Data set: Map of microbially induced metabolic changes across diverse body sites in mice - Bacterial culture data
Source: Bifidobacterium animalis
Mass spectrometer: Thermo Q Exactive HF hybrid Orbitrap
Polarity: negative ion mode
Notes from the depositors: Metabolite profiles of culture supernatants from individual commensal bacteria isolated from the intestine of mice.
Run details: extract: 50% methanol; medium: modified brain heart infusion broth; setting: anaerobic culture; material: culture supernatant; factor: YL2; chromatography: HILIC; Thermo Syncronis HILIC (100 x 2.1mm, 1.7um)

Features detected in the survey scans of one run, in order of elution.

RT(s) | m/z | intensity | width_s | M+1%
292 | 128.931 | 1.4e4 | 4 | -
292 | 163.928 | 1.4e4 | 6 | -
292 | 313.879 | 1.4e4 | 16 | -
292 | 214.879 | 1.2e4 | 5 | -
292 | 427.197 | 1.2e4 | 3 | -
292 | 293.113 | 1.1e4 | 3 | -
292 | 157.967 | 1.1e4 | 18 | -
292 | 159.886 | 1.1e4 | 5 | -
292 | 229.938 | 1.1e4 | 18 | -
292 | 375.150 | 9.6e4 | 5 | 18
292 | 218.816 | 6.7e4 | 14 | -
292 | 220.813 | 6.0e4 | 12 | -
292 | 313.158 | 4.3e4 | 7 | -
292 | 183.933 | 4.3e4 | 18 | -
292 | 244.849 | 4.1e4 | 11 | -
292 | 129.975 | 3.2e4 | 9 | -
292 | 193.815 | 3.1e4 | 16 | -
292 | 89.008 | 2.2e4 | 20 | -
292 | 264.009 | 2.0e4 | 16 | -
292 | 119.946 | 1.9e4 | 8 | -
292 | 261.054 | 1.5e4 | 6 | -
292 | 161.913 | 1.5e4 | 12 | -
293 | 222.810 | 1.9e4 | 14 | -
293 | 332.112 | 1.7e4 | 5 | -
293 | 267.856 | 1.2e4 | 13 | -
293 | 300.043 | 1.2e4 | 5 | -
293 | 442.200 | 1.1e4 | 6 | -
294 | 185.949 | 2.8e4 | 5 | -
294 | 366.090 | 1.7e4 | 8 | -
294 | 187.860 | 1.4e4 | 11 | -
294 | 395.129 | 1.5e4 | 6 | -
294 | 278.062 | 1.3e4 | 5 | -
294 | 322.064 | 1.1e4 | 6 | -
295 | 197.056 | 2.7e4 | 6 | -
295 | 283.053 | 2.6e4 | 7 | -
295 | 160.007 | 2.2e4 | 6 | -
296 | 300.082 | 2.1e4 | 6 | -
296 | 175.957 | 1.1e4 | 26 | -
297 | 600.247 | 3.5e4 | 13 | 30
297 | 249.807 | 3.2e4 | 3 | -
297 | 125.046 | 2.8e4 | 6 | -
297 | 127.051 | 1.9e4 | 7 | -
297 | 113.926 | 1.3e4 | 31 | -
297 | 397.207 | 1.1e4 | 12 | -
297 | 305.069 | 7.7e4 | 4 | 11
297 | 404.181 | 4.7e4 | 4 | 18
297 | 115.040 | 2.8e4 | 11 | -
297 | 413.181 | 2.2e4 | 5 | -
297 | 340.150 | 1.9e4 | 4 | -
297 | 117.030 | 1.7e4 | 6 | -
297 | 239.027 | 1.3e4 | 6 | -
298 | 271.129 | 5.9e4 | 6 | 10
298 | 345.129 | 2.6e4 | 5 | -
298 | 74.024 | 1.8e4 | 6 | -
298 | 317.134 | 1.6e4 | 6 | -
298 | 303.919 | 1.2e4 | 12 | -
298 | 324.933 | 1.1e4 | 23 | -
299 | 406.142 | 4.7e4 | 4 | 22
299 | 159.869 | 2.5e4 | 10 | -
299 | 508.275 | 2.4e4 | 6 | 36
299 | 374.129 | 1.7e4 | 12 | -
299 | 745.354 | 4.2e4 | 10 | 42
299 | 118.924 | 2.6e4 | 27 | -
299 | 331.113 | 1.1e4 | 6 | -
299 | 256.043 | 1.0e4 | 6 | -
300 | 188.948 | 7.8e4 | 33 | -
300 | 348.132 | 5.7e4 | 4 | 13
300 | 397.171 | 2.7e4 | 4 | -
300 | 181.071 | 2.1e4 | 4 | -
300 | 259.815 | 2.1e4 | 20 | -
300 | 461.181 | 1.5e4 | 3 | -
300 | 440.067 | 1.4e4 | 4 | -
300 | 380.142 | 1.3e4 | 4 | -
300 | 322.935 | 1.2e4 | 17 | -
300 | 235.038 | 1.1e4 | 4 | -
300 | 339.896 | 1.0e4 | 11 | -
301 | 373.123 | 7.3e4 | 4 | -
301 | 255.821 | 7.0e4 | 21 | -
301 | 257.818 | 6.5e4 | 20 | -
301 | 132.030 | 4.9e4 | 13 | -
301 | 319.095 | 4.3e4 | 4 | -
301 | 249.807 | 4.2e4 | 5 | -
301 | 456.179 | 3.6e4 | 4 | 20
301 | 226.082 | 2.0e4 | 6 | -
301 | 168.066 | 1.2e4 | 9 | -
301 | 427.197 | 1.1e4 | 4 | -
302 | 223.071 | 6.5e4 | 4 | 9
302 | 180.066 | 5.4e4 | 4 | -
302 | 246.061 | 3.6e4 | 8 | -
302 | 275.087 | 1.5e4 | 7 | -
302 | 159.869 | 3.8e4 | 4 | -
303 | 419.156 | 1.2e4 | 5 | -
304 | 336.119 | 9.6e4 | 4 | 13
304 | 326.090 | 2.8e4 | 4 | -
304 | 334.116 | 2.6e4 | 5 | -
304 | 411.223 | 2.1e4 | 4 | -
304 | 375.129 | 1.8e4 | 4 | -
304 | 383.156 | 1.2e4 | 5 | -
304 | 380.145 | 1.2e4 | 3 | -
304 | 353.109 | 1.2e4 | 5 | -
